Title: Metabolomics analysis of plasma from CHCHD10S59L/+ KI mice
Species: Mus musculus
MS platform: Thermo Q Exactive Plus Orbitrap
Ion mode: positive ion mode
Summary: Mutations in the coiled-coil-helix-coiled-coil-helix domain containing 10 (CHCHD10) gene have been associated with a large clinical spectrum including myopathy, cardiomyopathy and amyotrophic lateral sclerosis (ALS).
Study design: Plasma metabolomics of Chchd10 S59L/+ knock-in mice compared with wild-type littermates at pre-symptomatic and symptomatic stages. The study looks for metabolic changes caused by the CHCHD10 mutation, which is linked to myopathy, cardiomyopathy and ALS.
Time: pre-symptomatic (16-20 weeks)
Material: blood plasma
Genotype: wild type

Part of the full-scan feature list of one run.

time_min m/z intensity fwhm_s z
1.55 347.125 3.2e5 7 -
1.55 601.441 3.1e5 7 -
1.56 371.292 3.2e5 3 -
1.56 775.568 3.1e5 5 2
1.56 298.222 7.9e5 12 -
1.56 172.097 4.0e5 7 -
1.56 747.049 3.4e5 5 -
1.57 127.051 5.3e5 5 -
1.57 72.045 4.9e5 6 -
1.57 518.335 2.0e6 12 1
1.57 313.250 1.4e6 9 1
1.57 256.155 3.4e5 6 -
1.58 195.077 5.0e5 3 -
1.58 659.484 4.9e5 4 2
1.58 630.464 4.7e5 3 2
1.58 295.239 4.5e5 8 -
1.58 512.269 3.6e5 7 -
1.58 388.134 1.4e6 7 -
1.58 768.561 5.2e5 3 2
1.58 648.376 4.2e5 6 -
1.58 739.540 3.8e5 6 1
1.58 484.303 3.7e5 16 -
1.59 356.292 1.8e6 12 1
1.59 301.213 1.6e6 6 1
1.59 529.296 7.8e5 8 1
1.59 797.583 3.5e5 5 -
1.59 371.217 3.0e5 4 -
1.59 202.108 1.1e6 5 -
1.59 160.097 8.1e5 17 -
1.59 246.134 8.0e5 4 -
1.59 251.103 7.3e5 4 -
1.59 200.128 5.4e5 8 -
1.59 184.097 1.6e6 4 1
1.59 484.365 4.3e5 4 -
1.59 371.255 4.1e5 6 -
1.60 128.107 6.4e5 5 -
1.60 167.071 6.1e5 5 -
1.60 129.092 4.1e5 5 -
1.60 384.260 3.5e5 5 -
1.60 374.209 3.3e5 7 -
1.60 223.053 3.1e5 4 -
1.60 128.951 3.0e5 5 -
1.60 301.177 1.2e6 5 1
1.60 289.101 6.8e5 7 -
1.60 319.185 6.5e5 3 1
1.60 169.978 4.2e5 5 -
1.60 207.102 4.2e5 5 -
1.60 326.217 3.2e5 5 -
1.61 97.040 1.2e6 6 -
1.61 349.177 4.1e5 9 -
1.61 372.287 3.7e5 8 -
1.61 224.129 1.0e6 4 -
1.61 500.252 7.0e5 7 -
1.61 225.113 6.1e5 4 -
1.61 189.091 4.6e5 4 -
1.61 261.124 3.8e5 6 -
1.61 710.519 3.6e5 6 2
1.61 681.498 3.0e5 4 2
1.62 325.213 1.4e6 5 -
1.62 146.118 1.3e6 5 -
1.62 305.223 4.0e5 9 -
1.62 387.141 8.8e5 7 -
1.63 482.348 5.9e5 5 -
1.63 283.202 5.2e5 7 -
1.63 174.055 4.3e5 8 -
1.63 388.318 8.1e5 5 -
1.63 462.269 5.5e5 12 1
1.63 222.113 3.4e5 11 -
1.64 135.081 1.6e6 6 1
1.64 478.264 8.1e5 17 -
1.64 219.096 5.5e5 3 -
1.64 309.192 3.3e5 5 -
1.64 255.171 3.2e5 6 -
1.64 251.150 3.2e5 4 -
1.64 324.237 1.7e6 9 -
1.64 152.107 8.9e5 7 -
1.64 499.293 8.9e5 13 -
1.64 171.121 8.8e5 7 -
1.64 237.160 7.0e5 6 -
1.64 494.361 5.1e5 5 1
1.65 313.213 8.3e5 9 1
1.65 166.123 3.0e5 7 -
1.65 480.279 2.3e6 9 1
1.65 184.134 1.7e6 7 1
1.65 516.320 1.4e6 12 -
1.65 333.149 4.1e5 3 -
1.65 379.215 4.0e5 3 -
1.65 644.808 3.4e5 1 -
1.65 484.290 3.1e5 9 -
1.66 306.207 1.1e6 9 -
1.66 464.349 9.1e5 11 -
1.66 330.248 6.3e5 9 -
1.66 815.579 4.6e5 5 1
1.66 321.218 4.4e5 11 -
1.66 454.365 3.4e5 5 -
1.66 335.197 1.4e6 4 1
1.66 138.128 4.2e5 7 -
1.66 340.213 3.3e5 7 -
1.67 386.303 6.5e5 6 -
1.67 156.139 5.3e5 7 -
